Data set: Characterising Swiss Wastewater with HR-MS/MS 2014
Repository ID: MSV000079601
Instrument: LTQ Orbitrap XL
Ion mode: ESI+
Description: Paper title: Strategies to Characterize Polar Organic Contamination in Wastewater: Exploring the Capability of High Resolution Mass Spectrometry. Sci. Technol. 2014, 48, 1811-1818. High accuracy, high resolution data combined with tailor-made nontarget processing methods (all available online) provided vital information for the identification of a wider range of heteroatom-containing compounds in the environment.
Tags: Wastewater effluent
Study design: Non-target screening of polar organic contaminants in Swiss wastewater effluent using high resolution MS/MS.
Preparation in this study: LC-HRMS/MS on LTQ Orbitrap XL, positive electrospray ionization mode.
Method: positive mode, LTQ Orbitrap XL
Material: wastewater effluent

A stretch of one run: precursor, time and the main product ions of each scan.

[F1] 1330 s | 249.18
230.9808 / 100
216.8370 / 33
213.2331 / 4
205.1030 / 4
202.9541 / 11
192.8094 / 4
191.2222 / 7
189.0490 / 9
173.1317 / 5

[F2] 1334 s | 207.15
189.0316 / 29
174.7979 / 81
164.9559 / 14
160.9694 / 5
151.0717 / 100
148.8972 / 6
144.9829 / 27
132.9311 / 31
125.0926 / 5
123.0064 / 5
116.9866 / 5
106.9762 / 5
88.9708 / 32

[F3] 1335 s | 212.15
193.9830 / 72
183.9352 / 9
179.9825 / 51
170.0452 / 100
162.9798 / 27
152.0257 / 4
80.8925 / 8

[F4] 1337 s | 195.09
178.1240 / 7
176.9259 / 100
167.1151 / 15
152.9053 / 9
150.9856 / 8
148.8819 / 32
137.8600 / 86
136.0073 / 6
135.0733 / 11
132.8708 / 53
130.9517 / 9
127.0693 / 9
119.0525 / 7
116.8814 / 6
106.9298 / 8
98.9954 / 7
88.9893 / 47
78.9583 / 6

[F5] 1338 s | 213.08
198.1768 / 7
195.9639 / 10
194.9908 / 68
185.0110 / 100
183.0857 / 12
180.8584 / 97
176.8819 / 10
170.9886 / 45
169.0651 / 8
166.8465 / 11
164.1042 / 9
157.0068 / 7
152.8054 / 12
135.1440 / 8
87.9973 / 16
82.9144 / 18
77.9340 / 21
71.8919 / 9

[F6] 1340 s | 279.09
260.9597 / 12
247.0111 / 34
233.0600 / 7
222.9524 / 10
200.9384 / 75
166.9516 / 7
148.8843 / 100

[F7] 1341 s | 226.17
209.1527 / 14
208.1045 / 21
193.8666 / 10
183.9752 / 67
169.9012 / 100
166.2017 / 4
142.0439 / 8

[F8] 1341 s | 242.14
225.0126 / 18
224.0622 / 37
213.2171 / 4
212.0432 / 8
211.2441 / 5
210.0377 / 22
199.9986 / 100
198.2139 / 14
196.9222 / 6
185.8445 / 95
182.0610 / 12
157.8738 / 16
129.9493 / 5
97.8755 / 4
90.9152 / 5

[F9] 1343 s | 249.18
231.0261 / 100
213.2077 / 4
202.9090 / 20
193.0527 / 5
190.9628 / 11
189.0258 / 6
175.0349 / 11
173.0739 / 8

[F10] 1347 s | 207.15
188.9805 / 23
164.9962 / 12
161.0195 / 5
150.9919 / 100
144.9867 / 23
133.0082 / 55
122.8983 / 6
116.9767 / 5
100.8984 / 4
88.9412 / 30
71.9143 / 5

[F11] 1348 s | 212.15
197.0798 / 5
194.8716 / 36
193.9551 / 26
184.1013 / 18
179.9519 / 31
169.9353 / 100
162.8607 / 9
128.0609 / 6
125.9828 / 17
119.9044 / 5

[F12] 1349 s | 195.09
176.9547 / 81
167.0483 / 16
165.0071 / 8
159.1605 / 23
153.8652 / 6
150.8519 / 19
149.1036 / 20
137.9482 / 100
135.0315 / 13
132.8831 / 41
131.0379 / 8
126.9778 / 9
124.1268 / 8
120.9945 / 15
88.8604 / 17
80.9160 / 10
